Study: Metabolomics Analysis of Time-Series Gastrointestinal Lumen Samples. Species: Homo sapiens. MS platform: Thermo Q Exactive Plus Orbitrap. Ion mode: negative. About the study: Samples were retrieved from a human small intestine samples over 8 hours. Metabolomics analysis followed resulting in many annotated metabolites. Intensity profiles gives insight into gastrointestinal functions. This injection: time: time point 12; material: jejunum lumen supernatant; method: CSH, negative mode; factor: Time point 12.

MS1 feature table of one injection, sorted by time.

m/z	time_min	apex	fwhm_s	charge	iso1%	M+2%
227.200	5.09	1.7e5	4	-	-	-
799.558	5.10	2.9e5	4	-	-	-
187.634	5.10	2.4e5	4	-	-	-
749.907	5.10	1.7e5	4	-	-	-
594.509	5.10	1.6e5	3	-	-	-
204.394	5.11	1.6e5	5	-	-	-
761.579	5.12	3.5e5	5	1	46	-
742.538	5.12	3.0e5	5	-	-	-
800.561	5.12	1.6e5	4	-	-	-
701.558	5.12	1.6e5	2	-	-	-
831.534	5.13	1.8e5	4	1	38	-
269.248	5.13	1.4e5	8	-	-	-
405.302	5.13	1.3e5	5	-	-	-
300.125	5.13	1.2e5	10	-	-	-
463.344	5.14	4.7e5	3	1	24	67
884.562	5.14	2.6e5	3	-	-	-
212.014	5.15	1.1e6	3	-	-	-
256.082	5.15	2.5e5	3	-	-	-
552.407	5.15	1.9e5	3	-	-	-
126.091	5.15	1.8e5	2	-	-	-
492.360	5.15	1.1e6	7	-	-	-
423.419	5.15	9.8e5	5	1	31	-
141.000	5.15	8.8e5	7	-	-	-
449.359	5.15	2.8e5	3	-	-	-
577.413	5.15	2.6e5	3	-	-	-
294.178	5.15	2.4e5	4	-	-	-
508.374	5.15	2.0e5	5	-	-	-
413.362	5.15	1.8e5	2	-	-	-
857.599	5.15	1.4e5	2	-	-	-
352.212	5.15	1.3e5	5	-	-	-
135.034	5.16	2.7e5	5	-	-	-
213.136	5.16	1.6e5	2	-	-	-
145.085	5.16	1.1e5	3	-	-	-
212.048	5.18	1.7e5	7	-	-	-
845.599	5.18	1.7e5	4	-	-	-
286.110	5.18	1.2e5	2	-	-	-
129.090	5.18	1.0e5	7	-	-	-
239.059	5.18	1.0e5	2	-	-	-
215.081	5.18	9.8e4	5	-	-	-
778.559	5.19	1.3e5	3	-	-	-
148.112	5.20	1.7e5	5	-	-	-
484.329	5.20	1.1e5	5	-	-	-
138.018	5.20	1.0e5	2	-	-	-
370.243	5.21	1.5e5	6	-	-	-
314.927	5.21	1.2e5	2	-	-	-
470.267	5.21	1.0e5	3	-	-	-
208.933	5.22	4.7e5	4	-	-	-
135.034	5.22	2.8e5	4	-	-	-
176.948	5.22	2.3e5	5	-	-	-
445.220	5.22	2.0e5	3	-	-	-
212.099	5.22	1.8e5	8	-	-	-
155.945	5.22	2.5e5	5	-	-	-
210.930	5.22	2.5e5	5	-	-	-
508.348	5.22	1.8e5	4	-	-	-
286.911	5.22	1.7e5	4	-	-	-
213.018	5.22	1.2e5	2	-	-	-
233.923	5.22	1.1e5	4	-	-	-
292.890	5.22	1.0e5	4	-	-	-
866.590	5.23	4.8e5	4	1	46	-
483.326	5.23	2.9e5	6	-	-	-
788.543	5.23	1.7e5	4	-	-	-
116.024	5.23	1.0e5	14	-	-	-
159.974	5.24	1.6e5	6	-	-	-
567.508	5.24	1.3e5	2	-	-	-
924.592	5.25	6.6e5	5	1	55	-
331.266	5.25	5.8e5	41	1	30	-
910.577	5.25	3.8e5	4	1	42	-
166.031	5.25	3.6e5	16	-	-	-
493.357	5.25	2.3e5	5	-	-	-
790.557	5.25	1.8e5	6	-	-	-
577.413	5.25	1.7e5	4	-	-	-
1006.594	5.25	1.7e5	3	-	-	-
619.460	5.25	1.2e5	3	-	-	-
210.648	5.25	1.2e5	3	-	-	-
405.267	5.25	1.2e5	4	-	-	-
992.580	5.25	1.1e5	6	-	-	-
230.048	5.26	2.7e5	13	-	-	-
508.374	5.26	2.0e5	4	-	-	-
196.024	5.26	1.2e5	6	-	-	-
173.117	5.27	1.4e5	5	-	-	-
818.544	5.27	1.1e5	3	-	-	-
845.599	5.28	3.0e5	4	-	-	-
450.313	5.28	2.5e5	5	-	-	-
294.178	5.28	1.8e5	5	-	-	-
269.088	5.28	1.4e5	5	-	-	-
405.303	5.28	1.2e5	6	-	-	-
212.052	5.28	3.1e5	21	-	-	-
148.112	5.28	2.3e5	3	-	-	-
359.152	5.28	1.6e5	5	-	-	-
142.039	5.28	1.4e5	5	-	-	-
159.101	5.28	1.2e5	11	-	-	-
407.282	5.28	1.1e5	5	-	-	-
446.355	5.29	1.6e5	2	-	-	-
302.087	5.29	1.3e5	5	-	-	-
379.267	5.29	9.9e4	1	-	-	-
420.322	5.30	9.8e4	12	-	-	-
904.617	5.31	2.7e5	4	1	72	-
262.020	5.31	2.6e5	20	-	-	-
213.136	5.31	1.5e5	2	-	-	-
196.024	5.31	1.1e5	10	-	-	-
